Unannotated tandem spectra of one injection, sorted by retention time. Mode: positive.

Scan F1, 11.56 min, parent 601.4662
225.167		5
237.207		5
258.145		4
264.117		3
269.721		4
303.151		4
315.140		4
575.571		4
581.570		4
584.557		4
598.453		5
599.413		20
599.514		6
601.464		100

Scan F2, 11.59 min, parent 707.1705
162.112		7
236.150		35
281.056		6
356.066		7
371.101		6
373.098		10
454.357		11
456.369		12
472.363		41
474.380		55
475.382		15
704.446		6
705.517		6
707.172		100

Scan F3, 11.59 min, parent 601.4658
143.080		5
171.113		7
185.145		7
193.111		5
209.133		5
276.160		9
346.187		5
436.232		5
473.240		5
598.318		5
598.457		5
599.416		13
599.461		8
601.463		100

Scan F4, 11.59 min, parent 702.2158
223.064		63
225.047		27
281.053		23
285.007		24
299.065		39
341.021		24
355.070		49
356.075		28
371.102		100
372.103		33
373.103		24
429.088		24
445.121		42
446.118		33

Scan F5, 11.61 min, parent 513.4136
107.090		5
109.101		6
163.153		9
237.221		11
239.237		3
267.270		3
419.127		5
442.438		6
497.422		4
510.394		3
510.505		14
511.364		10
511.507		12
513.413		100

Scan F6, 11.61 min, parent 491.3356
149.131		7
168.093		7
187.074		6
239.144		7
252.269		8
315.137		7
393.328		8
445.366		6
477.428		8
479.085		7
489.321		11
489.392		11
489.478		9
491.332		100

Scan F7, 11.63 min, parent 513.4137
113.139		2
211.001		2
217.173		2
237.222		2
257.243		4
309.234		2
356.317		2
413.267		2
473.317		2
510.503		11
511.359		25
511.430		2
511.506		12
513.414		100

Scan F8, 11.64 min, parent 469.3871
151.151		3
163.151		3
173.137		3
195.071		4
195.172		4
206.118		3
213.074		3
270.244		4
294.197		4
355.304		4
392.267		4
427.283		3
467.437		4
469.387		100

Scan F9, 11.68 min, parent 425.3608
97.098		2
155.085		3
175.149		3
177.159		2
181.102		3
181.201		3
185.101		3
357.025		3
409.397		2
410.416		3
423.359		4
425.362		100

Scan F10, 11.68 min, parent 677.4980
189.091		4
233.083		7
239.095		4
261.081		5
279.087		15
280.087		5
505.223		5
505.281		6
617.407		7
620.297		16
621.310		4
674.455		4
675.466		13
677.499		100

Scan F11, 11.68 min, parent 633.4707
123.079		6
177.088		10
223.145		7
269.149		6
381.276		8
463.314		7
563.322		6
575.315		6
577.451		13
616.606		9
630.466		9
631.434		10
631.533		6
633.470		100

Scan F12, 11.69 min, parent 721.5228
137.132		5
221.011		9
236.147		11
380.317		8
460.408		6
474.382		9
488.397		8
663.489		9
717.567		7
718.470		6
718.563		9
719.476		9
719.542		6
721.523		100

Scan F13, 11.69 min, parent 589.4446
166.160		5
191.171		5
243.116		6
287.200		6
306.331		5
310.308		5
464.302		5
549.293		6
586.443		10
586.541		12
587.412		14
587.460		9
587.522		5
589.444		100

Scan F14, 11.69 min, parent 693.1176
146.105		6
164.091		7
193.015		16
296.282		6
366.039		6
379.329		7
383.324		12
581.353		6
664.537		6
689.513		7
689.547		9
691.477		9
691.531		11
693.115		100

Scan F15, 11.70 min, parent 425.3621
116.105		3
141.091		2
149.134		1
169.196		2
185.126		1
229.163		1
245.993		2
280.055		2
286.252		1
350.690		1
407.333		1
422.309		1
423.209		2
425.361		100

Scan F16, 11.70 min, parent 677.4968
193.083		4
207.092		3
239.091		10
251.087		3
279.085		6
280.094		3
380.319		4
505.277		4
617.395		5
620.295		3
629.536		3
674.457		9
675.471		4
677.496		100

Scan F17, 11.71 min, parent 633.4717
194.129		4
223.145		5
249.144		4
251.145		7
269.152		5
553.519		4
561.275		4
562.290		4
577.447		10
578.461		5
619.488		4
630.524		11
631.525		7
633.472		100

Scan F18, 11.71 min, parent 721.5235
116.068		4
236.153		5
380.316		6
456.364		5
460.400		4
474.381		11
486.414		3
488.393		6
659.471		3
663.498		4
718.565		6
719.476		6
719.584		5
721.524		100

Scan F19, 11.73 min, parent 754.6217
118.086		3
216.122		3
236.149		5
252.143		24
472.368		5
488.396		9
490.377		23
491.378		4
498.381		9
500.392		4
516.389		25
517.397		8
752.641		23
754.619		100

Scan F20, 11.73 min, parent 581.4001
119.085		19
123.118		17
147.115		14
151.111		86
152.113		18
157.100		19
159.117		14
195.122		15
203.142		17
205.157		17
578.276		18
578.432		20
579.571		19
581.397		100

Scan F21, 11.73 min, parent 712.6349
236.150		30
454.355		8
456.369		9
472.363		21
473.365		10
474.378		44
475.387		14
476.393		6
488.436		5
502.445		4
709.168		55
710.168		35
710.595		100
712.633		46

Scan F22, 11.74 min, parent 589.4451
156.076		5
187.151		6
247.242		7
265.245		5
286.141		5
297.283		14
309.130		5
419.245		6
479.258		6
586.462		6
587.170		5
587.411		7
587.537		7
589.445		100

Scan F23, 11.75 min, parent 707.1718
223.064		5
224.063		7
236.151		10
299.063		7
355.071		7
356.071		6
357.069		8
371.102		7
372.104		8
373.101		8
446.121		6
472.363		15
474.380		20
707.170		100

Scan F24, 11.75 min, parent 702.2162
223.064		37
225.044		18
285.010		24
297.083		17
299.062		33
355.071		48
356.071		17
359.029		26
371.102		100
372.102		28
373.099		20
429.090		31
445.120		50
446.122		20

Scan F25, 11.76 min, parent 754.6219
236.149		5
252.144		22
472.361		13
488.395		5
490.374		25
491.380		8
498.379		8
499.384		4
500.394		10
516.391		35
517.392		7
518.398		4
752.640		31
754.620		100

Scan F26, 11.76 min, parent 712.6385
144.101		6
236.149		30
237.150		11
456.372		9
460.394		6
472.363		19
473.367		7
474.381		38
475.384		23
476.392		5
709.168		79
710.169		69
710.592		100
712.638		39

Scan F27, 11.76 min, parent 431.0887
109.101		6
119.083		5
135.113		5
157.104		8
159.120		6
161.112		5
161.132		6
164.113		5
213.163		6
229.134		6
411.369		12
428.415		7
429.317		12
429.373		100

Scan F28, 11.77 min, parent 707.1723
223.063		4
236.149		5
355.069		3
356.070		3
357.068		3
371.103		6
372.104		5
373.101		5
430.091		3
446.120		3
447.119		4
472.363		6
474.377		6
707.170		100

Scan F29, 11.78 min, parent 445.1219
147.065		23
149.044		53
225.041		43
324.990		13
341.018		45
342.018		21
359.029		100
360.029		44
361.026		20
429.089		83
430.086		33
431.091		14
442.301		22
443.303		20

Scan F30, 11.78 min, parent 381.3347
380.293		4
381.334		100

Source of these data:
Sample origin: Cyanobacteria
Acquired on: maXis
Preparation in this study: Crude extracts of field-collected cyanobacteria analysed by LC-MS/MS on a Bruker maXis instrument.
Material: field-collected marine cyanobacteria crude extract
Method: maXis LC-MS/MS
Study: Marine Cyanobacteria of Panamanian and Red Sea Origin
